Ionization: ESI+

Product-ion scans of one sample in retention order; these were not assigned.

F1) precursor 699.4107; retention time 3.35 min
m/z 699.4166 (100)
m/z 89.0605 (11)
m/z 697.3989 (10)
m/z 181.0453 (9)
m/z 697.2536 (9)
m/z 133.0837 (7)
m/z 351.2151 (5)
m/z 243.0927 (4)
m/z 239.1430 (4)
m/z 525.2281 (4)

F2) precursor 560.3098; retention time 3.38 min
m/z 560.3111 (100)
m/z 549.3145 (7)
m/z 557.2922 (7)
m/z 89.0583 (6)
m/z 558.2983 (5)
m/z 557.8136 (4)
m/z 387.1427 (4)
m/z 549.8256 (3)
m/z 372.1516 (3)
m/z 267.1568 (3)

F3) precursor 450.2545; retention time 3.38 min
m/z 247.0851 (100)
m/z 109.1019 (59)
m/z 155.1072 (57)
m/z 229.0738 (52)
m/z 211.0620 (48)
m/z 450.2517 (48)
m/z 133.0511 (37)
m/z 278.1466 (35)
m/z 210.1034 (30)
m/z 383.1734 (28)

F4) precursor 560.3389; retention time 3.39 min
m/z 133.0846 (100)
m/z 89.0593 (67)
m/z 177.1111 (63)
m/z 221.1360 (42)
m/z 155.0982 (30)
m/z 199.1236 (23)
m/z 146.0946 (18)
m/z 243.1497 (15)
m/z 124.0801 (12)
m/z 134.0882 (11)

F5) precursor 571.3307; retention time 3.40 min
m/z 89.0595 (100)
m/z 133.0848 (91)
m/z 177.1114 (72)
m/z 210.1159 (67)
m/z 188.1013 (64)
m/z 232.1293 (59)
m/z 166.0884 (44)
m/z 144.0773 (39)
m/z 254.1412 (38)
m/z 571.3269 (30)

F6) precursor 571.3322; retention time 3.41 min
m/z 89.0583 (100)
m/z 184.0731 (99)
m/z 133.0842 (97)
m/z 188.1032 (50)
m/z 177.1122 (44)
m/z 166.0889 (43)
m/z 221.1374 (36)
m/z 144.0757 (26)
m/z 210.1172 (26)
m/z 232.1340 (26)

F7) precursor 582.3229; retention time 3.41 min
m/z 582.3231 (100)
m/z 579.3153 (13)
m/z 579.8358 (13)
m/z 580.3464 (12)
m/z 571.3355 (9)
m/z 184.0725 (9)
m/z 89.0583 (8)
m/z 210.1175 (6)
m/z 580.3085 (5)
m/z 188.1032 (5)

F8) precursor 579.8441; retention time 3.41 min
m/z 571.8282 (100)
m/z 133.0861 (90)
m/z 571.3298 (75)
m/z 209.0772 (41)
m/z 221.1321 (39)
m/z 166.0917 (38)
m/z 210.1141 (37)
m/z 268.0806 (36)
m/z 89.0570 (36)
m/z 351.2121 (34)

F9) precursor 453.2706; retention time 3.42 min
m/z 451.2665 (100)
m/z 89.0589 (29)
m/z 177.1071 (15)
m/z 221.1401 (13)
m/z 144.0769 (13)
m/z 210.1118 (13)
m/z 180.1037 (11)
m/z 97.0651 (10)
m/z 411.1674 (10)
m/z 195.1117 (10)

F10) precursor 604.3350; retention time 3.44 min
m/z 604.3353 (100)
m/z 601.8541 (11)
m/z 601.3314 (11)
m/z 602.3509 (8)
m/z 593.8389 (7)
m/z 133.0862 (7)
m/z 593.3411 (5)
m/z 89.0595 (5)
m/z 254.1397 (5)
m/z 177.1114 (3)

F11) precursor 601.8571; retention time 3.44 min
m/z 601.8561 (100)
m/z 593.3430 (60)
m/z 593.8510 (39)
m/z 133.0836 (39)
m/z 177.1116 (32)
m/z 188.1015 (24)
m/z 89.0578 (23)
m/z 254.1424 (23)
m/z 221.1356 (21)
m/z 591.3615 (21)

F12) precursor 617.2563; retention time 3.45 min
m/z 617.2580 (100)
m/z 540.0039 (16)
m/z 614.2488 (14)
m/z 614.7524 (11)
m/z 393.9698 (8)
m/z 558.0164 (8)
m/z 245.9363 (7)
m/z 455.9821 (7)
m/z 475.9928 (6)
m/z 247.9306 (6)

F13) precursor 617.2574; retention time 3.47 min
m/z 617.2585 (100)
m/z 540.0029 (30)
m/z 477.9895 (17)
m/z 558.0147 (14)
m/z 614.2490 (13)
m/z 393.9684 (13)
m/z 413.9749 (12)
m/z 475.9887 (12)
m/z 243.9379 (12)
m/z 331.9499 (12)

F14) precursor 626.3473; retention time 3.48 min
m/z 623.0321 (100)
m/z 626.3485 (41)
m/z 624.0342 (26)
m/z 623.8666 (8)
m/z 622.0283 (5)
m/z 623.3447 (5)
m/z 541.0050 (4)
m/z 624.3644 (4)
m/z 478.9876 (4)
m/z 227.9265 (3)

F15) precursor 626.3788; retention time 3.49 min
m/z 623.0316 (100)
m/z 624.0336 (26)
m/z 133.0845 (18)
m/z 177.1115 (16)
m/z 89.0598 (13)
m/z 221.1369 (11)
m/z 243.1528 (7)
m/z 622.0294 (6)
m/z 155.0983 (6)
m/z 541.0046 (5)

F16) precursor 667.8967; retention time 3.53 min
m/z 667.8908 (100)
m/z 659.3855 (33)
m/z 144.0771 (29)
m/z 177.1137 (26)
m/z 133.0869 (24)
m/z 665.3053 (21)
m/z 188.1033 (20)
m/z 254.1353 (19)
m/z 665.9218 (14)
m/z 210.1194 (14)

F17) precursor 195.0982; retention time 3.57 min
m/z 195.0976 (100)
m/z 135.0443 (12)
m/z 125.0537 (9)
m/z 133.0792 (8)
m/z 136.0459 (8)
m/z 139.0442 (7)
m/z 121.0977 (7)
m/z 154.9665 (6)
m/z 172.0690 (6)
m/z 176.0397 (6)

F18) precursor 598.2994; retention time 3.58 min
m/z 184.0734 (100)
m/z 598.2985 (71)
m/z 595.3569 (22)
m/z 596.3571 (13)
m/z 185.0759 (10)
m/z 89.0580 (5)
m/z 124.9991 (4)
m/z 299.1165 (4)
m/z 587.9720 (4)
m/z 191.1115 (4)

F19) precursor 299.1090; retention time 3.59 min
m/z 299.1113 (100)
m/z 297.1712 (13)
m/z 157.1174 (10)
m/z 202.1130 (10)
m/z 99.0059 (8)
m/z 261.1828 (8)
m/z 269.1143 (8)
m/z 276.0950 (8)
m/z 290.1548 (8)
m/z 121.0991 (7)

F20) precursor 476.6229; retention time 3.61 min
m/z 133.0842 (100)
m/z 89.0588 (67)
m/z 177.1122 (55)
m/z 102.0665 (37)
m/z 124.0798 (36)
m/z 146.0925 (32)
m/z 155.0984 (31)
m/z 221.1375 (21)
m/z 199.1242 (19)
m/z 80.0557 (9)

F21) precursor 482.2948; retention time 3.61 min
m/z 177.1125 (100)
m/z 89.0606 (70)
m/z 133.0851 (66)
m/z 102.0680 (41)
m/z 173.0966 (34)
m/z 155.1000 (32)
m/z 144.0732 (31)
m/z 479.2572 (29)
m/z 243.1479 (28)
m/z 221.1384 (27)

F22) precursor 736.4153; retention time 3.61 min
m/z 736.4109 (100)
m/z 733.9343 (38)
m/z 733.4072 (14)
m/z 351.2125 (12)
m/z 89.0579 (9)
m/z 247.0661 (9)
m/z 734.4464 (8)
m/z 265.1658 (8)
m/z 391.2103 (7)
m/z 215.0653 (6)

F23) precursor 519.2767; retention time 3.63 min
m/z 519.2805 (100)
m/z 517.2662 (11)
m/z 133.0830 (9)
m/z 516.5908 (8)
m/z 265.1294 (6)
m/z 503.3190 (6)
m/z 195.1001 (6)
m/z 221.1398 (5)
m/z 337.1072 (5)
m/z 442.2216 (5)

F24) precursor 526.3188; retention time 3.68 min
m/z 89.0598 (100)
m/z 133.0840 (70)
m/z 177.1119 (62)
m/z 221.1393 (55)
m/z 124.0798 (47)
m/z 155.1010 (28)
m/z 166.0918 (27)
m/z 188.1030 (27)
m/z 199.1285 (25)
m/z 102.0680 (19)

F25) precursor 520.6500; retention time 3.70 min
m/z 133.0841 (100)
m/z 177.1102 (60)
m/z 155.0984 (57)
m/z 89.0598 (56)
m/z 124.0786 (32)
m/z 134.0905 (28)
m/z 146.0926 (24)
m/z 164.1030 (23)
m/z 80.0529 (21)
m/z 188.1012 (19)

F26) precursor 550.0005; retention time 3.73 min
m/z 133.0837 (100)
m/z 177.1111 (63)
m/z 89.0601 (53)
m/z 155.0987 (41)
m/z 199.1221 (34)
m/z 146.0920 (30)
m/z 221.1356 (29)
m/z 124.0805 (27)
m/z 102.0649 (21)
m/z 80.0533 (16)

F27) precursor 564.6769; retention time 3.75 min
m/z 133.0846 (100)
m/z 177.1111 (59)
m/z 221.1382 (39)
m/z 89.0596 (36)
m/z 155.0964 (31)
m/z 124.0799 (27)
m/z 102.0673 (21)
m/z 199.1260 (17)
m/z 87.0417 (15)
m/z 80.0546 (15)

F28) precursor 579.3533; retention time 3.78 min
m/z 133.0849 (100)
m/z 579.3550 (88)
m/z 177.1092 (75)
m/z 577.3324 (43)
m/z 221.1372 (35)
m/z 124.0782 (34)
m/z 89.0609 (34)
m/z 155.0971 (26)
m/z 243.1551 (17)
m/z 87.0433 (15)

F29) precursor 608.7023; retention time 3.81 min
m/z 133.0862 (100)
m/z 177.1114 (82)
m/z 89.0585 (69)
m/z 124.0788 (60)
m/z 155.0977 (45)
m/z 199.1238 (45)
m/z 221.1378 (43)
m/z 190.1195 (26)
m/z 102.0678 (26)
m/z 243.1510 (25)

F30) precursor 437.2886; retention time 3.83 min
m/z 437.2834 (100)
m/z 435.2688 (67)
m/z 419.2518 (7)
m/z 407.8097 (6)
m/z 263.1246 (6)
m/z 89.0563 (6)
m/z 169.0840 (4)
m/z 233.1590 (4)
m/z 319.1514 (4)
m/z 153.0942 (4)

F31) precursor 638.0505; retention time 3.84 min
m/z 133.0844 (100)
m/z 177.1117 (72)
m/z 89.0600 (57)
m/z 635.3757 (41)
m/z 221.1361 (40)
m/z 199.1220 (35)
m/z 168.1035 (29)
m/z 155.0951 (23)
m/z 265.1624 (23)
m/z 243.1511 (19)

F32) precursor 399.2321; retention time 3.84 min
m/z 399.2342 (100)
m/z 115.9550 (29)
m/z 397.2107 (21)
m/z 377.0028 (19)
m/z 365.2794 (17)
m/z 113.9618 (17)
m/z 207.1407 (16)
m/z 379.2035 (16)
m/z 131.0835 (15)
m/z 193.1186 (14)

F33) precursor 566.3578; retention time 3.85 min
m/z 563.3574 (100)
m/z 564.3632 (68)
m/z 563.2971 (56)
m/z 133.0853 (55)
m/z 113.0601 (37)
m/z 167.0626 (33)
m/z 89.0572 (31)
m/z 221.1383 (29)
m/z 147.1041 (28)
m/z 117.0895 (26)

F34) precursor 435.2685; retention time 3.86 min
m/z 435.2719 (100)
m/z 433.2544 (37)
m/z 413.1290 (12)
m/z 377.2260 (5)
m/z 338.2284 (5)
m/z 284.0569 (5)
m/z 319.1510 (5)
m/z 153.0925 (4)
m/z 263.0896 (4)
m/z 171.1031 (4)

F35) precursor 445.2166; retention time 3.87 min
m/z 171.1004 (100)
m/z 415.1563 (83)
m/z 443.2366 (62)
m/z 411.2731 (57)
m/z 409.2575 (49)
m/z 127.1127 (42)
m/z 153.0831 (39)
m/z 151.0736 (37)
m/z 125.0948 (35)
m/z 279.0984 (31)

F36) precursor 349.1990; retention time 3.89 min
m/z 349.1968 (100)
m/z 347.2247 (10)
m/z 347.1820 (9)
m/z 333.2472 (5)
m/z 331.1728 (4)
m/z 125.0921 (4)
m/z 284.0598 (4)
m/z 158.1045 (4)
m/z 147.0785 (3)
m/z 271.1283 (3)

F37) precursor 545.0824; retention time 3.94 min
m/z 89.0592 (100)
m/z 133.0861 (61)
m/z 177.1103 (56)
m/z 102.0669 (47)
m/z 221.1378 (28)
m/z 124.0801 (22)
m/z 146.0931 (21)
m/z 155.1011 (16)
m/z 190.1207 (13)
m/z 175.0932 (9)

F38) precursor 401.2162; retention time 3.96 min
m/z 401.2188 (100)
m/z 366.9961 (51)
m/z 227.1274 (34)
m/z 376.9984 (33)
m/z 115.9605 (25)
m/z 399.2328 (22)
m/z 356.9908 (21)
m/z 367.9986 (17)
m/z 197.1165 (15)
m/z 381.2629 (13)

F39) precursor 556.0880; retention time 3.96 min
m/z 133.0846 (100)
m/z 177.1129 (49)
m/z 124.0779 (45)
m/z 89.0578 (40)
m/z 102.0663 (39)
m/z 221.1364 (32)
m/z 553.3397 (31)
m/z 146.0927 (28)
m/z 199.1249 (27)
m/z 243.1547 (24)

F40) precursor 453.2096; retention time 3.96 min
m/z 451.2655 (100)
m/z 453.2108 (76)
m/z 251.1225 (19)
m/z 89.0600 (19)
m/z 433.2548 (17)
m/z 428.1984 (17)
m/z 133.0827 (12)
m/z 309.1667 (11)
m/z 450.2489 (10)
m/z 143.1039 (10)

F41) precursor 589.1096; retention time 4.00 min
m/z 133.0844 (100)
m/z 89.0585 (68)
m/z 177.1099 (58)
m/z 155.0998 (52)
m/z 168.1074 (29)
m/z 124.0784 (24)
m/z 221.1358 (24)
m/z 115.0731 (19)
m/z 166.0912 (18)
m/z 80.0539 (16)

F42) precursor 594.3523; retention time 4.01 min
m/z 177.1115 (100)
m/z 591.3066 (73)
m/z 133.0839 (54)
m/z 124.0792 (47)
m/z 89.0597 (44)
m/z 144.0731 (43)
m/z 592.3625 (32)
m/z 188.0984 (25)
m/z 219.1117 (25)
m/z 111.0718 (23)

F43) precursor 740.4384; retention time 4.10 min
m/z 184.0706 (100)
m/z 740.4383 (59)
m/z 738.4270 (17)
m/z 347.1554 (9)
m/z 407.2300 (9)
m/z 209.0857 (9)
m/z 373.2142 (8)
m/z 381.2290 (8)
m/z 378.2263 (8)
m/z 505.1622 (8)

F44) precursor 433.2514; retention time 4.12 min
m/z 245.1370 (100)
m/z 227.1254 (93)
m/z 415.2320 (67)
m/z 433.2552 (65)
m/z 171.0987 (38)
m/z 125.0945 (37)
m/z 189.1122 (28)
m/z 397.2192 (23)
m/z 228.1300 (19)
m/z 416.2422 (9)

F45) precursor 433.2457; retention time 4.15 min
m/z 245.1363 (100)
m/z 227.1251 (53)
m/z 415.2319 (49)
m/z 431.2371 (31)
m/z 189.1081 (26)
m/z 125.0968 (25)
m/z 397.2207 (25)
m/z 416.2401 (24)
m/z 228.1309 (20)
m/z 171.0965 (17)

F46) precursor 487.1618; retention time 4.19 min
m/z 487.1583 (100)
m/z 261.0408 (97)
m/z 469.1515 (52)
m/z 227.1265 (43)
m/z 243.0259 (31)
m/z 471.2526 (29)
m/z 317.0662 (27)
m/z 485.1722 (23)
m/z 431.1446 (21)
m/z 80.0561 (20)

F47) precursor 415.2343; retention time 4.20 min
m/z 415.2302 (100)
m/z 189.1109 (13)
m/z 227.1234 (13)
m/z 125.0964 (12)
m/z 397.2262 (11)
m/z 97.1019 (10)
m/z 413.2034 (10)
m/z 379.2469 (9)
m/z 163.1118 (8)
m/z 399.2641 (7)

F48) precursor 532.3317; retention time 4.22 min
m/z 529.3365 (100)
m/z 133.0771 (84)
m/z 530.3062 (75)
m/z 335.1805 (58)
m/z 209.0273 (57)
m/z 267.1389 (54)
m/z 368.2003 (52)
m/z 89.0562 (47)
m/z 145.0969 (46)
m/z 479.3171 (42)

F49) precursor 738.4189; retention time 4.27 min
m/z 184.0709 (100)
m/z 738.4164 (64)
m/z 735.3994 (45)
m/z 734.9351 (19)
m/z 343.2035 (19)
m/z 736.4053 (16)
m/z 409.7141 (15)
m/z 542.1014 (15)
m/z 282.8516 (15)
m/z 677.1000 (14)

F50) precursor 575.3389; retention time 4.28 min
m/z 573.3211 (100)
m/z 232.1285 (75)
m/z 246.1425 (59)
m/z 99.0432 (55)
m/z 179.0983 (50)
m/z 133.0851 (42)
m/z 557.3151 (42)
m/z 541.2994 (41)
m/z 572.3136 (41)
m/z 244.1196 (40)

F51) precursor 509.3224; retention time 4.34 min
m/z 509.3228 (100)
m/z 507.3144 (20)
m/z 507.2568 (12)
m/z 506.3181 (12)
m/z 507.2198 (12)
m/z 278.0983 (11)
m/z 151.1058 (8)
m/z 197.0482 (8)
m/z 435.2661 (8)
m/z 449.2381 (8)

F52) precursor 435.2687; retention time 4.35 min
m/z 435.2708 (100)
m/z 433.2552 (33)
m/z 85.0657 (3)
m/z 123.1150 (2)
m/z 81.0684 (2)
m/z 143.1056 (2)
m/z 300.1275 (2)
m/z 433.1761 (2)
m/z 233.1185 (2)
m/z 416.2454 (2)

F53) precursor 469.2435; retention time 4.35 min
m/z 469.2422 (100)
m/z 467.2438 (40)
m/z 467.2878 (23)
m/z 235.1321 (19)
m/z 466.2792 (16)
m/z 123.0807 (16)
m/z 467.2071 (15)
m/z 89.0604 (15)
m/z 160.1173 (15)
m/z 247.0871 (13)

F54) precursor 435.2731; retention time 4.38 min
m/z 435.2719 (100)
m/z 433.2512 (19)
m/z 417.2616 (5)
m/z 191.0996 (4)
m/z 116.0650 (3)
m/z 397.2709 (3)
m/z 393.1443 (3)
m/z 123.0791 (3)
m/z 415.2312 (3)
m/z 136.0616 (3)

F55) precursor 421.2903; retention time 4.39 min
m/z 419.2395 (100)
m/z 421.2947 (76)
m/z 419.2769 (35)
m/z 191.1430 (14)
m/z 405.2288 (14)
m/z 256.2985 (12)
m/z 119.0846 (11)
m/z 137.0606 (10)
m/z 403.2838 (8)
m/z 361.2272 (8)

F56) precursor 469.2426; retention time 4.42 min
m/z 469.2433 (100)
m/z 466.2496 (28)
m/z 467.2654 (27)
m/z 243.0903 (19)
m/z 467.2083 (17)
m/z 434.2661 (16)
m/z 455.2553 (15)
m/z 459.0199 (15)
m/z 175.1077 (14)
m/z 249.1810 (14)

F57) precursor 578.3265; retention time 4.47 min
m/z 575.3214 (100)
m/z 575.3597 (60)
m/z 576.3102 (50)
m/z 576.3684 (43)
m/z 435.2337 (41)
m/z 133.0881 (33)
m/z 135.0749 (31)
m/z 337.1981 (29)
m/z 385.2280 (29)
m/z 539.3142 (29)

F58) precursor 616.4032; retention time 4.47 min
m/z 540.0087 (100)
m/z 393.9727 (67)
m/z 269.9384 (65)
m/z 475.9928 (65)
m/z 477.9869 (56)
m/z 558.0164 (52)
m/z 331.9496 (50)
m/z 227.9241 (47)
m/z 245.9340 (46)
m/z 289.9451 (45)

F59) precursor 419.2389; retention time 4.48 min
m/z 419.2401 (100)
m/z 417.2501 (16)
m/z 399.2381 (15)
m/z 400.2249 (7)
m/z 361.2325 (7)
m/z 245.1417 (7)
m/z 228.1389 (7)
m/z 227.1241 (7)
m/z 233.1138 (6)
m/z 401.2422 (6)

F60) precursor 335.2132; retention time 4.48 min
m/z 333.2062 (100)
m/z 242.0670 (36)
m/z 178.0754 (34)
m/z 333.1200 (34)
m/z 167.1190 (33)
m/z 259.0908 (33)
m/z 297.0917 (33)
m/z 166.9760 (31)
m/z 223.1187 (30)
m/z 297.1829 (30)

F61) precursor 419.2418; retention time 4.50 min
m/z 419.2407 (100)
m/z 417.2596 (12)
m/z 227.1254 (11)
m/z 399.2411 (10)
m/z 245.1360 (7)
m/z 417.2216 (6)
m/z 229.1430 (6)
m/z 131.0812 (5)
m/z 417.1835 (5)
m/z 400.2473 (5)

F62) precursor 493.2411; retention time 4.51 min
m/z 493.2468 (100)
m/z 491.2943 (25)
m/z 249.1076 (15)
m/z 125.0956 (12)
m/z 490.2374 (11)
m/z 490.2977 (10)
m/z 133.1018 (8)
m/z 291.1574 (8)
m/z 175.1132 (8)
m/z 182.1248 (7)

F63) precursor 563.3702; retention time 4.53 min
m/z 561.3399 (100)
m/z 419.2402 (13)
m/z 177.1247 (12)
m/z 361.2454 (12)
m/z 545.3506 (10)
m/z 213.1088 (10)
m/z 192.1254 (9)
m/z 437.1667 (9)
m/z 218.0893 (9)
m/z 249.1522 (9)

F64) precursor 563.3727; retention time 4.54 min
m/z 561.3407 (100)
m/z 560.3317 (15)
m/z 267.1569 (12)
m/z 327.1581 (11)
m/z 451.2445 (10)
m/z 102.0677 (9)
m/z 544.2797 (8)
m/z 153.0964 (7)
m/z 543.3188 (7)
m/z 97.0637 (7)

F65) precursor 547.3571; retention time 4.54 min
m/z 547.3624 (100)
m/z 545.3469 (48)
m/z 411.1394 (18)
m/z 375.2478 (17)
m/z 240.1180 (14)
m/z 529.3208 (14)
m/z 545.2623 (13)
m/z 544.3324 (13)
m/z 295.1828 (12)
m/z 208.1065 (12)

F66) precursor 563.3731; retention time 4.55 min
m/z 561.3377 (100)
m/z 401.2178 (10)
m/z 447.2743 (10)
m/z 505.3090 (10)
m/z 363.2135 (9)
m/z 545.3421 (9)
m/z 543.2752 (9)
m/z 544.2938 (8)
m/z 447.1271 (7)
m/z 375.2130 (7)

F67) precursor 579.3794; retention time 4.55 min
m/z 577.3354 (100)
m/z 437.2485 (56)
m/z 576.3248 (40)
m/z 379.2190 (31)
m/z 435.2334 (24)
m/z 239.1629 (24)
m/z 521.3100 (24)
m/z 125.0957 (22)
m/z 463.2719 (22)
m/z 363.2096 (21)

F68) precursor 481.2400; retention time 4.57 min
m/z 481.2419 (100)
m/z 479.2596 (49)
m/z 479.3347 (34)
m/z 479.2939 (33)
m/z 443.3152 (21)
m/z 461.3222 (18)
m/z 478.2503 (15)
m/z 165.1242 (14)
m/z 445.3161 (13)
m/z 125.0974 (12)

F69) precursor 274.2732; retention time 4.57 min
m/z 274.2751 (100)
m/z 208.8875 (12)
m/z 215.1744 (9)
m/z 179.0884 (8)
m/z 153.0673 (7)
m/z 191.0251 (7)
m/z 85.0636 (7)
m/z 165.0898 (6)
m/z 183.1337 (6)
m/z 207.1773 (6)

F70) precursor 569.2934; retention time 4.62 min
m/z 569.2936 (100)
m/z 567.3210 (19)
m/z 566.3707 (17)
m/z 567.2452 (14)
m/z 133.0850 (11)
m/z 211.0985 (11)
m/z 125.0567 (9)
m/z 177.1143 (8)
m/z 207.1358 (8)
m/z 567.3688 (8)

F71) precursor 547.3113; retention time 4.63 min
m/z 545.3389 (100)
m/z 227.1277 (37)
m/z 173.1133 (36)
m/z 369.2238 (33)
m/z 529.2953 (33)
m/z 359.2039 (33)
m/z 511.2863 (29)
m/z 544.9706 (25)
m/z 411.2718 (23)
m/z 125.0570 (22)

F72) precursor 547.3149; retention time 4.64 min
m/z 545.3483 (100)
m/z 547.3212 (81)
m/z 241.1315 (26)
m/z 529.2990 (26)
m/z 127.0784 (24)
m/z 359.2061 (23)
m/z 103.0723 (22)
m/z 147.1017 (21)
m/z 341.1859 (21)
m/z 377.1708 (20)

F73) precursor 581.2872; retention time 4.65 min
m/z 579.3465 (100)
m/z 578.3367 (57)
m/z 133.0840 (32)
m/z 463.2625 (20)
m/z 351.1863 (20)
m/z 271.1268 (18)
m/z 89.0575 (17)
m/z 280.0900 (17)
m/z 103.0767 (15)
m/z 184.0726 (14)

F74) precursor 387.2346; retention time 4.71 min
m/z 387.2342 (100)
m/z 385.2899 (9)
m/z 385.2460 (7)
m/z 137.0993 (6)
m/z 367.0005 (6)
m/z 367.1825 (5)
m/z 205.0802 (5)
m/z 368.2996 (5)
m/z 367.1124 (5)
m/z 83.0854 (4)

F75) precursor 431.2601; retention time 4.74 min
m/z 431.2571 (100)
m/z 429.2833 (10)
m/z 95.0835 (7)
m/z 318.1749 (7)
m/z 429.2329 (6)
m/z 133.0636 (5)
m/z 261.1360 (5)
m/z 171.0988 (5)
m/z 250.1238 (5)
m/z 301.1479 (5)

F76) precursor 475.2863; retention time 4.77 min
m/z 475.2862 (100)
m/z 473.2633 (18)
m/z 473.3031 (18)
m/z 349.8451 (10)
m/z 305.1660 (9)
m/z 83.0483 (8)
m/z 265.0754 (7)
m/z 243.1394 (7)
m/z 267.1258 (7)
m/z 472.3070 (6)

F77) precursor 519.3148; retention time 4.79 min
m/z 517.3120 (100)
m/z 217.1375 (17)
m/z 290.1726 (16)
m/z 501.3438 (16)
m/z 503.3498 (15)
m/z 205.0968 (12)
m/z 251.1212 (12)
m/z 173.1151 (12)
m/z 359.2488 (11)
m/z 125.0945 (10)

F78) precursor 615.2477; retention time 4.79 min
m/z 615.2474 (100)
m/z 613.3315 (73)
m/z 261.0421 (25)
m/z 133.0849 (22)
m/z 165.0901 (20)
m/z 613.2530 (19)
m/z 244.0252 (17)
m/z 387.2376 (17)
m/z 399.1109 (17)
m/z 227.1340 (16)

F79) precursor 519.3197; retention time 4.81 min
m/z 519.3220 (100)
m/z 517.3063 (43)
m/z 501.3256 (11)
m/z 95.0846 (11)
m/z 516.3174 (8)
m/z 252.0946 (7)
m/z 217.1411 (7)
m/z 277.1724 (7)
m/z 133.0893 (6)
m/z 516.6511 (6)

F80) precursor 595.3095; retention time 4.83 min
m/z 595.3107 (100)
m/z 593.3304 (53)
m/z 407.2062 (30)
m/z 592.4041 (18)
m/z 177.1109 (15)
m/z 592.3268 (11)
m/z 89.0621 (11)
m/z 183.1001 (11)
m/z 339.1323 (10)
m/z 209.1510 (10)

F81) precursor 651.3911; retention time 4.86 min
m/z 651.3996 (100)
m/z 649.3591 (52)
m/z 649.3898 (49)
m/z 133.0844 (16)
m/z 133.1009 (16)
m/z 409.2198 (16)
m/z 420.2406 (15)
m/z 491.2996 (15)
m/z 235.1494 (14)
m/z 465.2095 (14)

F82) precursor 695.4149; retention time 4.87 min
m/z 695.4195 (100)
m/z 692.4185 (17)
m/z 693.4471 (10)
m/z 103.0753 (9)
m/z 692.0671 (9)
m/z 350.2042 (8)
m/z 693.4171 (8)
m/z 667.0441 (7)
m/z 177.1105 (6)
m/z 184.0669 (6)

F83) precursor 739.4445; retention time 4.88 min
m/z 739.4449 (100)
m/z 133.0838 (15)
m/z 737.4574 (11)
m/z 83.0474 (10)
m/z 737.3785 (9)
m/z 161.0968 (9)
m/z 405.2559 (9)
m/z 471.1966 (9)
m/z 139.0756 (8)
m/z 89.0643 (8)

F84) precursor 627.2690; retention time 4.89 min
m/z 624.0335 (100)
m/z 627.2704 (65)
m/z 227.1264 (18)
m/z 625.3376 (17)
m/z 623.0357 (12)
m/z 439.1597 (11)
m/z 625.0352 (11)
m/z 622.0404 (11)
m/z 263.0818 (10)
m/z 249.1502 (8)

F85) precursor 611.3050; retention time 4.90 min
m/z 611.3055 (100)
m/z 609.3378 (15)
m/z 423.1953 (10)
m/z 437.2151 (10)
m/z 577.7303 (9)
m/z 423.2729 (7)
m/z 89.0593 (6)
m/z 563.3403 (6)
m/z 227.1306 (6)
m/z 608.3043 (5)

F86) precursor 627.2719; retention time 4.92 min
m/z 624.0358 (100)
m/z 625.0313 (13)
m/z 624.3176 (11)
m/z 437.2049 (8)
m/z 147.1016 (8)
m/z 439.1644 (7)
m/z 177.1099 (7)
m/z 263.0824 (6)
m/z 623.0212 (6)
m/z 133.0839 (5)

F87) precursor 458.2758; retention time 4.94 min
m/z 171.1399 (100)
m/z 458.2751 (86)
m/z 348.2291 (62)
m/z 213.1148 (60)
m/z 337.1000 (57)
m/z 224.1365 (54)
m/z 291.1977 (54)
m/z 368.1878 (54)
m/z 221.1837 (49)
m/z 293.1989 (49)

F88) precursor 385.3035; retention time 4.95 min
m/z 367.2929 (100)
m/z 368.3005 (24)
m/z 131.0783 (20)
m/z 383.2535 (14)
m/z 366.3188 (10)
m/z 351.0181 (8)
m/z 114.0529 (8)
m/z 94.0699 (7)
m/z 126.0632 (7)
m/z 143.1039 (7)

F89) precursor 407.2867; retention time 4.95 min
m/z 407.2864 (100)
m/z 184.0733 (24)
m/z 405.2910 (18)
m/z 143.0853 (13)
m/z 119.0892 (12)
m/z 404.6891 (12)
m/z 291.2003 (11)
m/z 229.9215 (11)
m/z 271.0553 (11)
m/z 347.2697 (10)

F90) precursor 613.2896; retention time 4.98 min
m/z 613.2852 (100)
m/z 425.1813 (40)
m/z 227.1295 (29)
m/z 133.0833 (27)
m/z 611.3088 (23)
m/z 611.3480 (23)
m/z 453.1810 (22)
m/z 301.0999 (19)
m/z 87.0453 (18)
m/z 177.1104 (17)

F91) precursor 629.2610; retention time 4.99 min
m/z 629.2640 (100)
m/z 261.0409 (36)
m/z 469.1470 (17)
m/z 317.0632 (16)
m/z 225.0222 (13)
m/z 387.2390 (11)
m/z 627.2688 (11)
m/z 243.0348 (10)
m/z 89.0617 (10)
m/z 221.1403 (10)

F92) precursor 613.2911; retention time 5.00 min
m/z 613.2896 (100)
m/z 611.3210 (25)
m/z 245.0683 (22)
m/z 425.1817 (20)
m/z 581.3274 (18)
m/z 301.0974 (18)
m/z 155.1009 (16)
m/z 165.0926 (16)
m/z 611.3815 (15)
m/z 263.0790 (15)

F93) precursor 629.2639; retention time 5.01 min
m/z 629.2585 (100)
m/z 261.0446 (39)
m/z 133.0879 (35)
m/z 243.0300 (33)
m/z 161.1140 (24)
m/z 124.0797 (19)
m/z 627.3472 (19)
m/z 131.0851 (18)
m/z 353.2321 (17)
m/z 593.2946 (16)

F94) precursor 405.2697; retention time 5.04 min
m/z 405.2703 (100)
m/z 403.2716 (19)
m/z 403.2120 (9)
m/z 189.1233 (9)
m/z 184.0699 (8)
m/z 262.1474 (8)
m/z 386.2414 (8)
m/z 369.2259 (8)
m/z 101.0614 (7)
m/z 265.1149 (7)

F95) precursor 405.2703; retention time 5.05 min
m/z 405.2664 (100)
m/z 403.2665 (28)
m/z 369.1683 (20)
m/z 145.0985 (17)
m/z 398.3447 (13)
m/z 369.2307 (13)
m/z 131.0848 (12)
m/z 176.9838 (12)
m/z 335.1988 (12)
m/z 171.1114 (12)

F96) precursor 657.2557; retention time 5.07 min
m/z 657.2578 (100)
m/z 469.1479 (43)
m/z 227.1273 (35)
m/z 243.0330 (32)
m/z 413.1250 (31)
m/z 261.0418 (29)
m/z 225.0181 (20)
m/z 655.2509 (13)
m/z 467.1634 (11)
m/z 655.3782 (11)

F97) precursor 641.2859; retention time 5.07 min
m/z 641.2860 (100)
m/z 453.1734 (56)
m/z 245.0697 (41)
m/z 227.1281 (37)
m/z 454.1742 (24)
m/z 227.0603 (21)
m/z 639.3371 (16)
m/z 209.0500 (16)
m/z 177.1122 (15)
m/z 139.0739 (14)

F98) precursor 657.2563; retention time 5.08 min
m/z 657.2546 (100)
m/z 227.1269 (43)
m/z 469.1507 (41)
m/z 261.0405 (28)
m/z 655.3413 (15)
m/z 269.0501 (14)
m/z 243.0266 (13)
m/z 225.0205 (11)
m/z 299.0582 (9)
m/z 414.1271 (9)

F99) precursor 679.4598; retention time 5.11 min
m/z 679.4652 (100)
m/z 89.0593 (21)
m/z 677.4240 (16)
m/z 641.2787 (16)
m/z 133.0847 (12)
m/z 239.1317 (12)
m/z 397.2157 (12)
m/z 283.1726 (11)
m/z 221.1355 (9)
m/z 677.3145 (9)

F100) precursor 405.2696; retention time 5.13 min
m/z 405.2719 (100)
m/z 403.2830 (10)
m/z 403.2055 (9)
m/z 360.1075 (9)
m/z 184.0642 (7)
m/z 367.1694 (6)
m/z 163.0723 (6)
m/z 349.1617 (6)
m/z 383.1217 (6)
m/z 318.9887 (6)

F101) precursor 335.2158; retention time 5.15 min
m/z 335.2184 (100)
m/z 333.2047 (14)
m/z 306.1838 (7)
m/z 125.0955 (5)
m/z 256.0786 (5)
m/z 199.0856 (5)
m/z 182.9931 (4)
m/z 145.1151 (4)
m/z 153.1235 (4)
m/z 175.1443 (4)

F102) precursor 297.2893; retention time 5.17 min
m/z 297.2867 (100)
m/z 277.2105 (11)
m/z 279.2320 (11)
m/z 109.0982 (11)
m/z 85.0672 (9)
m/z 182.0976 (9)
m/z 193.0149 (8)
m/z 229.0905 (8)
m/z 247.1877 (8)
m/z 209.0446 (8)

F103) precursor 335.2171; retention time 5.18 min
m/z 335.2178 (100)
m/z 333.2020 (12)
m/z 333.1621 (4)
m/z 125.0916 (3)
m/z 174.9627 (2)
m/z 267.0726 (2)
m/z 187.0770 (2)
m/z 86.0944 (2)
m/z 175.1457 (2)
m/z 151.1096 (2)

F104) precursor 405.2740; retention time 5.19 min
m/z 405.2744 (100)
m/z 403.2512 (25)
m/z 245.0429 (21)
m/z 109.1012 (20)
m/z 403.2929 (13)
m/z 361.2165 (12)
m/z 394.6810 (11)
m/z 245.1399 (11)
m/z 301.0730 (10)
m/z 367.1618 (10)

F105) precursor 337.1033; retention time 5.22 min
m/z 337.1056 (100)
m/z 335.2157 (39)
m/z 207.1415 (8)
m/z 207.8801 (7)
m/z 289.2157 (7)
m/z 315.0988 (7)
m/z 261.0407 (7)
m/z 126.0952 (7)
m/z 316.8659 (7)
m/z 335.1787 (7)

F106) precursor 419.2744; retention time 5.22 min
m/z 419.2765 (100)
m/z 417.2614 (21)
m/z 417.2244 (8)
m/z 379.1936 (6)
m/z 271.0811 (5)
m/z 374.9908 (5)
m/z 315.1862 (5)
m/z 235.1106 (5)
m/z 399.6680 (5)
m/z 391.1539 (5)

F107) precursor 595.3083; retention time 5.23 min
m/z 595.3160 (100)
m/z 593.3350 (30)
m/z 89.0593 (16)
m/z 211.0905 (14)
m/z 592.3550 (11)
m/z 87.0412 (10)
m/z 189.1261 (10)
m/z 175.1123 (10)
m/z 386.2255 (8)
m/z 453.0941 (8)

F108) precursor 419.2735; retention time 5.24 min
m/z 417.2628 (100)
m/z 417.1491 (58)
m/z 411.7489 (53)
m/z 344.9902 (43)
m/z 401.0086 (43)
m/z 165.9419 (38)
m/z 167.1023 (38)
m/z 400.1880 (38)
m/z 255.1494 (37)
m/z 313.1118 (37)

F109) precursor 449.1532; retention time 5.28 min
m/z 426.1393 (100)
m/z 444.1491 (46)
m/z 447.2344 (17)
m/z 421.1328 (14)
m/z 427.1422 (14)
m/z 428.1422 (12)
m/z 446.1469 (11)
m/z 445.1537 (10)
m/z 447.3074 (10)
m/z 165.0878 (9)

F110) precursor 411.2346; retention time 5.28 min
m/z 411.2379 (100)
m/z 409.2870 (19)
m/z 369.1428 (19)
m/z 257.0420 (16)
m/z 229.0683 (16)
m/z 92.0018 (14)
m/z 197.1973 (13)
m/z 205.0191 (13)
m/z 125.0927 (12)
m/z 145.0994 (11)

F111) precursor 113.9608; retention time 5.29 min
m/z 113.9621 (100)
m/z 90.9463 (54)
m/z 100.9448 (21)
m/z 91.9445 (11)
m/z 91.0031 (6)
m/z 108.9548 (5)
m/z 101.9417 (4)
m/z 90.0034 (4)
m/z 89.9657 (4)

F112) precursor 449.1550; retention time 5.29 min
m/z 426.1395 (100)
m/z 444.1515 (53)
m/z 447.2754 (31)
m/z 447.3056 (29)
m/z 421.1382 (25)
m/z 427.1408 (22)
m/z 446.1490 (18)
m/z 422.1347 (16)
m/z 424.1451 (15)
m/z 443.1593 (15)

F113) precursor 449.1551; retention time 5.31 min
m/z 426.1379 (100)
m/z 444.1490 (59)
m/z 447.2713 (29)
m/z 427.1381 (26)
m/z 421.1354 (22)
m/z 408.1280 (15)
m/z 405.1578 (14)
m/z 445.1525 (13)
m/z 383.0994 (10)
m/z 403.1316 (9)

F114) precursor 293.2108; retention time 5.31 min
m/z 293.2074 (100)
m/z 133.0992 (12)
m/z 121.1014 (11)
m/z 107.0878 (11)
m/z 275.1975 (10)
m/z 139.0471 (9)
m/z 88.0441 (9)
m/z 230.1035 (9)
m/z 119.9586 (9)
m/z 95.0507 (8)

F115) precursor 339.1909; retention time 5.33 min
m/z 339.1918 (100)
m/z 322.1829 (22)
m/z 337.1061 (21)
m/z 337.2408 (18)
m/z 117.9992 (12)
m/z 95.0524 (12)
m/z 321.1831 (11)
m/z 227.0695 (11)
m/z 319.9836 (9)
m/z 139.1079 (9)

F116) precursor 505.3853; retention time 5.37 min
m/z 505.3858 (100)
m/z 350.3167 (57)
m/z 225.0971 (26)
m/z 351.3189 (23)
m/z 503.3328 (17)
m/z 226.1034 (4)
m/z 298.2768 (3)
m/z 485.3431 (2)
m/z 95.0853 (2)
m/z 147.1160 (2)

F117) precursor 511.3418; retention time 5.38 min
m/z 511.3410 (100)
m/z 509.3191 (7)
m/z 125.0954 (5)
m/z 508.4150 (5)
m/z 509.2714 (5)
m/z 378.2130 (4)
m/z 493.3661 (4)
m/z 277.2226 (4)
m/z 373.9910 (4)
m/z 89.0578 (4)

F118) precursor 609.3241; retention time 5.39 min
m/z 609.3255 (100)
m/z 606.3962 (13)
m/z 607.3994 (11)
m/z 149.1308 (10)
m/z 607.3539 (10)
m/z 351.1372 (10)
m/z 153.0941 (8)
m/z 428.1841 (8)
m/z 489.2262 (8)
m/z 212.9828 (8)
